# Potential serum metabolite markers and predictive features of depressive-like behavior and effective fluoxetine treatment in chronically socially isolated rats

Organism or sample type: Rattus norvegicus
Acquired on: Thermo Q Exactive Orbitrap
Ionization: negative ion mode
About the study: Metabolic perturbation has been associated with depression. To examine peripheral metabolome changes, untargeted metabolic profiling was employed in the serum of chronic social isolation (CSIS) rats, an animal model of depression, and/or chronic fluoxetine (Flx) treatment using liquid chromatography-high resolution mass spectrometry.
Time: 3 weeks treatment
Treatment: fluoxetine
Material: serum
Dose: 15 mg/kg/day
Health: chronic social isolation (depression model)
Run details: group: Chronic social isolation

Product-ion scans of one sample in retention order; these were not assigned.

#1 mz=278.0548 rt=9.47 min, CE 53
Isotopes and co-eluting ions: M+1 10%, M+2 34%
++++ (above 60% of base peak): 53.138 61.926 66.076 72.454 80.116 112.647.

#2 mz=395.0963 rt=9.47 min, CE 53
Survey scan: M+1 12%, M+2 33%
++++ (above 60% of base peak): 215.033. ++ (5-25%): 68.916 87.884 131.070 143.111 370.854 381.939.

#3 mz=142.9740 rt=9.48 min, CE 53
++++ (above 60% of base peak): 71.843 72.944 96.237 106.385 126.452.

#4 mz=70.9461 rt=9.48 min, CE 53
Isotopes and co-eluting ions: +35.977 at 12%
++++ (above 60% of base peak): 62.359 68.043.

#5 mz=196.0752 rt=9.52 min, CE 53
++++ (above 60% of base peak): 160.843. +++ (25-60%): 59.014 146.083. + (below 5%): 70.946 72.943 157.845 158.848.

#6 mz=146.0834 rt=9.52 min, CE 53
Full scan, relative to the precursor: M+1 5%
++++ (above 60% of base peak): 59.014. ++ (5-25%): 146.083.

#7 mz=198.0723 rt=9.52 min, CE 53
++++ (above 60% of base peak): 162.840. +++ (25-60%): 160.843. ++ (5-25%): 59.014 146.083. + (below 5%): 65.068 73.886 91.976 102.949 127.982 129.976.

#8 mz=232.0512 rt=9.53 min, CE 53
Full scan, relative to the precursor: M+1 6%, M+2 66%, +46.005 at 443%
++++ (above 60% of base peak): 59.014 146.083. +++ (25-60%): 62.927 196.076 229.061.

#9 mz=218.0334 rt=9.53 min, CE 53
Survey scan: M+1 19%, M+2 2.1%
++++ (above 60% of base peak): 157.079. +++ (25-60%): 88.868 115.978 182.080.

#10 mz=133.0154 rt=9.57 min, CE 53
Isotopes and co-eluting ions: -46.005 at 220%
++++ (above 60% of base peak): 71.014 115.005. +++ (25-60%): 72.993 133.016.

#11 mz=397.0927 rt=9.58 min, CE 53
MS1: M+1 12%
++++ (above 60% of base peak): 217.031. ++ (5-25%): 56.377 59.826 68.339 111.768 115.312 121.188 126.422 188.189 245.192.

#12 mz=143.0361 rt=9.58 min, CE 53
++++ (above 60% of base peak): 71.014 85.030 91.973 143.037. +++ (25-60%): 87.009.

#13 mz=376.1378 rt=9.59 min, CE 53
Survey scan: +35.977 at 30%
++++ (above 60% of base peak): 78.960 91.976. +++ (25-60%): 70.946 104.019 226.134 233.969 358.654. ++ (5-25%): 53.935.

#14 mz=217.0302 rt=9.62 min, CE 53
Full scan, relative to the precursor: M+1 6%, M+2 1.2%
++++ (above 60% of base peak): 217.031. +++ (25-60%): 59.014 85.680 93.349 129.649 162.674 167.406 169.144. ++ (5-25%): 52.354 74.364.

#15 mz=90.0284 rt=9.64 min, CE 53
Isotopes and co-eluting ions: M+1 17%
++++ (above 60% of base peak): 90.028. ++ (5-25%): 80.045. + (below 5%): 57.045 60.072 60.083 80.041.

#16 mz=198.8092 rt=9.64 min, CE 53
++++ (above 60% of base peak): 65.328 83.582 88.219 91.975 125.450 140.482.

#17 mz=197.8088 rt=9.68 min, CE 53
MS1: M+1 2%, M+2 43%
++++ (above 60% of base peak): 162.840. +++ (25-60%): 160.843 197.809. + (below 5%): 63.963 70.892 77.922.

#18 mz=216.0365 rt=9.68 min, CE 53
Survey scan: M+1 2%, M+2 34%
++++ (above 60% of base peak): 216.037. +++ (25-60%): 180.524. ++ (5-25%): 135.407 209.145 214.317.

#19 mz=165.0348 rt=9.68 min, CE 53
++++ (above 60% of base peak): 79.958 165.035. ++ (5-25%): 80.966 106.982. + (below 5%): 77.641 105.095 122.025 124.009.

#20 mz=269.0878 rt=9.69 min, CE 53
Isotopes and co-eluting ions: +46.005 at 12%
++++ (above 60% of base peak): 89.025. +++ (25-60%): 53.969 91.129 201.931.

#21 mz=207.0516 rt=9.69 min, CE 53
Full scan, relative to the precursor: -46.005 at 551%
++++ (above 60% of base peak): 87.009 91.974 97.966 102.136.

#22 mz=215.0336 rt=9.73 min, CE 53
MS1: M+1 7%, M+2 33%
++++ (above 60% of base peak): 215.033. +++ (25-60%): 50.811 61.361 68.455 94.030 94.444 102.182 107.288 141.824.

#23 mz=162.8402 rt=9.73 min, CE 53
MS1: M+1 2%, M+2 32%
++++ (above 60% of base peak): 162.840. + (below 5%): 162.812 162.868.

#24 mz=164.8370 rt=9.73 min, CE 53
++++ (above 60% of base peak): 164.837. ++ (5-25%): 79.958. + (below 5%): 80.965 84.652 85.993 106.982 129.774 148.436.

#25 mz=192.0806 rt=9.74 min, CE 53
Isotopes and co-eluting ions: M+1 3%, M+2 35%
++++ (above 60% of base peak): 56.890 67.040 74.025 74.890 91.975.

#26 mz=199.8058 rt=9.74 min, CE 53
++++ (above 60% of base peak): 162.840 164.837 199.806. ++ (5-25%): 70.719 74.808 75.264 84.425.

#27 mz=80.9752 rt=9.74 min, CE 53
++++ (above 60% of base peak): 60.661 65.466 65.895 74.090.

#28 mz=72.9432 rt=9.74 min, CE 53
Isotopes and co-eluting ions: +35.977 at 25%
++++ (above 60% of base peak): 53.487 59.740 60.099 63.546 64.245 67.127 67.356 70.849 71.052 72.943.

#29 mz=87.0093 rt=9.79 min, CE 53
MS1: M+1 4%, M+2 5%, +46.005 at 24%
++++ (above 60% of base peak): 87.009. ++ (5-25%): 51.921 60.058 67.064.

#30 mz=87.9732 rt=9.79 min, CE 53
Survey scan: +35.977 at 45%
++++ (above 60% of base peak): 57.468 58.553 63.969 81.435 86.100.

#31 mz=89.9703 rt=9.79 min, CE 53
++++ (above 60% of base peak): 51.692 52.110 52.269 62.061 87.535.

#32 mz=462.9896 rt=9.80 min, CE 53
++++ (above 60% of base peak): 70.947 91.973. +++ (25-60%): 60.078 87.973 91.978 397.992 422.433.

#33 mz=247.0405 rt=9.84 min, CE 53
++++ (above 60% of base peak): 70.946 87.973. +++ (25-60%): 60.088 108.023 215.167.

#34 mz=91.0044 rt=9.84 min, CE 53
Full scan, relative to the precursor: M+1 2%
++++ (above 60% of base peak): 56.889 66.562 69.350.

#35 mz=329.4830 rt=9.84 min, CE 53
++++ (above 60% of base peak): 70.946 118.984 197.093. +++ (25-60%): 59.018 84.030 122.031.

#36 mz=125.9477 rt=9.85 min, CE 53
++++ (above 60% of base peak): 52.263 72.943 82.030 107.436 118.886.

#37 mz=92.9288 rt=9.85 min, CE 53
++++ (above 60% of base peak): 92.929. ++ (5-25%): 63.012 67.059 77.934.

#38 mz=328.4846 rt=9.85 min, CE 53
++++ (above 60% of base peak): 83.109 87.973 125.055 284.879.

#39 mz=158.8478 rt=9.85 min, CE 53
++++ (above 60% of base peak): 158.848. +++ (25-60%): 91.975. ++ (5-25%): 54.216 54.530 62.233 70.735 90.541.

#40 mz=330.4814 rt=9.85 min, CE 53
++++ (above 60% of base peak): 91.975. +++ (25-60%): 70.946 111.119 125.992 210.222 306.778.

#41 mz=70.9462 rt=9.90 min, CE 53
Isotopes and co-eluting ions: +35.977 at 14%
++++ (above 60% of base peak): 71.014. +++ (25-60%): 70.946.

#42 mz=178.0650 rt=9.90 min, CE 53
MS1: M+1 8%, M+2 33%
++++ (above 60% of base peak): 64.936 70.941 107.118 143.971.

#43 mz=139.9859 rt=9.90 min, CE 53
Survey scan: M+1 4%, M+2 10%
++++ (above 60% of base peak): 95.935. +++ (25-60%): 139.986. ++ (5-25%): 76.023. + (below 5%): 50.916 91.972 106.870.

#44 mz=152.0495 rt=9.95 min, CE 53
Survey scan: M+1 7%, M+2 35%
++++ (above 60% of base peak): 66.159 79.972.

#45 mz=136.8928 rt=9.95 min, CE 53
++++ (above 60% of base peak): 99.927 136.893. +++ (25-60%): 93.035. ++ (5-25%): 69.970.

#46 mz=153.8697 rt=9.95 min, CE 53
++++ (above 60% of base peak): 153.870. +++ (25-60%): 117.472 130.394 132.653. ++ (5-25%): 51.538 78.514 83.872 111.279 116.639 119.949.

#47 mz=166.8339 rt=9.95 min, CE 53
++++ (above 60% of base peak): 166.835. ++ (5-25%): 53.950 117.394.

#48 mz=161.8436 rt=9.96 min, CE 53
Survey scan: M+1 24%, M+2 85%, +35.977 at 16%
++++ (above 60% of base peak): 161.844. ++ (5-25%): 70.347 78.473 120.230 145.051 145.251.

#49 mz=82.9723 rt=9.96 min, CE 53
++++ (above 60% of base peak): 66.959. +++ (25-60%): 79.068.

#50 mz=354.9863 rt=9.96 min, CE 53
++++ (above 60% of base peak): 70.946 91.975 205.334. +++ (25-60%): 69.485 84.514 86.318 101.911 122.237 147.543 343.493.

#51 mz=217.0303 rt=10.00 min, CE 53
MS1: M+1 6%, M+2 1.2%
++++ (above 60% of base peak): 217.030. +++ (25-60%): 50.552 61.381 71.543 84.014 103.489 132.452.

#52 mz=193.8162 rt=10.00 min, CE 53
++++ (above 60% of base peak): 70.946. +++ (25-60%): 87.973. ++ (5-25%): 51.903 91.975 100.901 158.848.

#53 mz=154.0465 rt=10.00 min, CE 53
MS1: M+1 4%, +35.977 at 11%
++++ (above 60% of base peak): 61.969 118.901 123.910 144.168.

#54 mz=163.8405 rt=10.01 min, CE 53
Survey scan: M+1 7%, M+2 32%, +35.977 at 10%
++++ (above 60% of base peak): 163.841. ++ (5-25%): 97.000 107.085 108.869.

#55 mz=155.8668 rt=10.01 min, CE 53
++++ (above 60% of base peak): 91.977 155.866. +++ (25-60%): 50.194 52.181.

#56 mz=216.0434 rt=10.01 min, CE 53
++++ (above 60% of base peak): 70.182 91.976 137.544 156.241 173.436 180.067.

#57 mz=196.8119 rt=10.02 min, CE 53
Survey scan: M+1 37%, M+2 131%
++++ (above 60% of base peak): 61.158 62.009 68.603 85.385 102.196 105.729 110.402 138.950 145.346 175.037.

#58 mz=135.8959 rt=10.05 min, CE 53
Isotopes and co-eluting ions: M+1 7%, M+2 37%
++++ (above 60% of base peak): 135.896. +++ (25-60%): 100.927. ++ (5-25%): 75.009 76.013 91.975.

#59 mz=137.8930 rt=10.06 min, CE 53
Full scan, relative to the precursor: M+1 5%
++++ (above 60% of base peak): 137.894. +++ (25-60%): 66.962 68.802 72.341 72.368.

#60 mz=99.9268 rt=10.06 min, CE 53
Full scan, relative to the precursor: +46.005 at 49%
++++ (above 60% of base peak): 99.927. ++ (5-25%): 50.909 61.518 69.517 92.224 97.707.

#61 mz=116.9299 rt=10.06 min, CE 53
++++ (above 60% of base peak): 73.030. +++ (25-60%): 99.927. ++ (5-25%): 116.930.

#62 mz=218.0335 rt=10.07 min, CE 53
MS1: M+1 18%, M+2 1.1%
++++ (above 60% of base peak): 52.454 67.930 70.782 80.977 98.451 103.477 116.279.

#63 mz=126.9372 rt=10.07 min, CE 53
++++ (above 60% of base peak): 82.947. ++ (5-25%): 63.162 65.337 72.413 76.313 96.805.

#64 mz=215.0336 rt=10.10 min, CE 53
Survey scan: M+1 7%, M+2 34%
++++ (above 60% of base peak): 91.023 91.972 92.045 131.064 215.033.

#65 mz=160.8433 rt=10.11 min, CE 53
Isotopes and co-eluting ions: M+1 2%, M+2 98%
++++ (above 60% of base peak): 160.843. + (below 5%): 71.014 82.928 85.030 149.010.

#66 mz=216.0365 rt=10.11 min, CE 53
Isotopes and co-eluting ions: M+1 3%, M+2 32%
++++ (above 60% of base peak): 216.036. +++ (25-60%): 51.359 74.418 112.729 115.355 118.969.

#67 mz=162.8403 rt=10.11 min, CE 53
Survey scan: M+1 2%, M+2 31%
++++ (above 60% of base peak): 162.840. + (below 5%): 89.126 91.973 113.135.

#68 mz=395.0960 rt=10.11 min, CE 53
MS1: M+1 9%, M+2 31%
++++ (above 60% of base peak): 215.034. + (below 5%): 50.734 61.475 74.424 186.337 215.055.

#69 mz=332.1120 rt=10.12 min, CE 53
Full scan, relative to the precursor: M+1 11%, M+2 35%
++++ (above 60% of base peak): 215.034. +++ (25-60%): 72.018 72.022 91.973.

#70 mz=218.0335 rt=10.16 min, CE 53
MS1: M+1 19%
++++ (above 60% of base peak): 55.642 98.783 127.255.

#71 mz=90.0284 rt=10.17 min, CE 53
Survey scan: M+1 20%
++++ (above 60% of base peak): 90.028. ++ (5-25%): 59.014 60.017 72.017.

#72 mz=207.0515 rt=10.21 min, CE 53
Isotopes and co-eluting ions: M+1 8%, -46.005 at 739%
++++ (above 60% of base peak): 79.958. +++ (25-60%): 61.584 77.301 90.273.

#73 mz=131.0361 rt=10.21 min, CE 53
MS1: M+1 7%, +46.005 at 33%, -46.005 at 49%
++++ (above 60% of base peak): 71.014 115.005. ++ (5-25%): 72.993. + (below 5%): 89.025.

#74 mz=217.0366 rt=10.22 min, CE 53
++++ (above 60% of base peak): 64.394 76.848 82.247 89.542 90.689 117.289.

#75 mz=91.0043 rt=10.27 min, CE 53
++++ (above 60% of base peak): 58.367 60.159 61.912 78.149 82.388.

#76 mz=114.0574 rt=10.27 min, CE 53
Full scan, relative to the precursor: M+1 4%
++++ (above 60% of base peak): 114.057. ++ (5-25%): 86.033. + (below 5%): 59.506 63.040.

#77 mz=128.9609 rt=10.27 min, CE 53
++++ (above 60% of base peak): 84.944. +++ (25-60%): 67.019 81.035 95.871.

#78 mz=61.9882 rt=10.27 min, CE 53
++++ (above 60% of base peak): 61.988.

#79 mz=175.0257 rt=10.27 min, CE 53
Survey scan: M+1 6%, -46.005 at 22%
++++ (above 60% of base peak): 87.009. ++ (5-25%): 53.843 54.576 60.527 67.888 80.589 84.481 84.737 112.830 121.276.

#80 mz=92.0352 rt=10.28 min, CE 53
++++ (above 60% of base peak): 92.035. ++ (5-25%): 50.186 53.763 54.213 61.045 77.570 78.239 78.975 81.517 81.652.

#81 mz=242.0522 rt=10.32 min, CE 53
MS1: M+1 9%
++++ (above 60% of base peak): 61.988. +++ (25-60%): 67.143 68.901 71.322 71.370 72.414 85.329. ++ (5-25%): 64.883.

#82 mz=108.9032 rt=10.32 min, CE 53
++++ (above 60% of base peak): 91.975 108.903. +++ (25-60%): 60.116 73.374 82.263 94.823 101.633.

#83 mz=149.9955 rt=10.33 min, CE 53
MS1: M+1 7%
++++ (above 60% of base peak): 106.006 149.996. +++ (25-60%): 55.567 56.857 60.175 127.148.

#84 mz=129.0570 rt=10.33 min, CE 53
++++ (above 60% of base peak): 84.944 129.057. +++ (25-60%): 57.022 61.747.

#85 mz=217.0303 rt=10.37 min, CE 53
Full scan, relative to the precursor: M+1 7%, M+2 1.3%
++++ (above 60% of base peak): 57.526 60.481 68.798 91.976 94.549 95.905 119.034 171.390 180.308.

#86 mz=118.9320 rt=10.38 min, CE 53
++++ (above 60% of base peak): 59.014. ++ (5-25%): 71.014 72.993 75.009.

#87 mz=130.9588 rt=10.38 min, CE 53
++++ (above 60% of base peak): 85.030 85.066. +++ (25-60%): 51.778 53.585.

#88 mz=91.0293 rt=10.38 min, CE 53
++++ (above 60% of base peak): 91.029. ++ (5-25%): 57.051 58.425 60.977 63.225.

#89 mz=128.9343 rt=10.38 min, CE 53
++++ (above 60% of base peak): 84.944. +++ (25-60%): 64.798 69.772 71.191 93.596 99.354 103.114 115.005.

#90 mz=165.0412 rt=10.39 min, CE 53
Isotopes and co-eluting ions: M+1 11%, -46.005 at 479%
++++ (above 60% of base peak): 50.065 60.961 62.935 68.023 71.965 89.026 108.017 116.058 133.159 158.179.

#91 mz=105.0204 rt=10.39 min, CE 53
++++ (above 60% of base peak): 105.021. +++ (25-60%): 72.993. ++ (5-25%): 56.999 73.493.

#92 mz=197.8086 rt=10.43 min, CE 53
++++ (above 60% of base peak): 50.188 62.640 63.231 63.962 89.095 98.823 105.608 109.567 122.793.

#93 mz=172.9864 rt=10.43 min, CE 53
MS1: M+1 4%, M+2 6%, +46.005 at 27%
++++ (above 60% of base peak): 89.025. +++ (25-60%): 91.974 112.054 130.071.

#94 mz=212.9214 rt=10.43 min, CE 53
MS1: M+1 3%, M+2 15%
++++ (above 60% of base peak): 59.005 85.943 90.931 95.125 176.036.

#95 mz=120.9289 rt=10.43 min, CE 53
++++ (above 60% of base peak): 61.933 75.073 91.975 114.033.

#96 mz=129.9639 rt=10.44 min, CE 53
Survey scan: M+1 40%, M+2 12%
++++ (above 60% of base peak): 74.025. ++ (5-25%): 52.275 55.716 61.536 64.462 77.373 78.459 90.368 101.600 126.815.

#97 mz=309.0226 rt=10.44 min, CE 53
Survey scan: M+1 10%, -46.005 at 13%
++++ (above 60% of base peak): 62.037 90.048 109.058 248.034 298.027.

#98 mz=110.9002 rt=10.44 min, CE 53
++++ (above 60% of base peak): 59.596 110.900.

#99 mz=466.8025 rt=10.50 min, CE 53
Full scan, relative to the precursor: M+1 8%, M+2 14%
++++ (above 60% of base peak): 91.976. +++ (25-60%): 57.582 61.963 81.577 102.696 113.829 210.360 273.364.

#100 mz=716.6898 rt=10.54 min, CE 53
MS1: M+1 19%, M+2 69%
++++ (above 60% of base peak): 128.961 380.843 464.806. +++ (25-60%): 91.975 548.768. ++ (5-25%): 158.827 259.877 296.881 358.669 644.254.
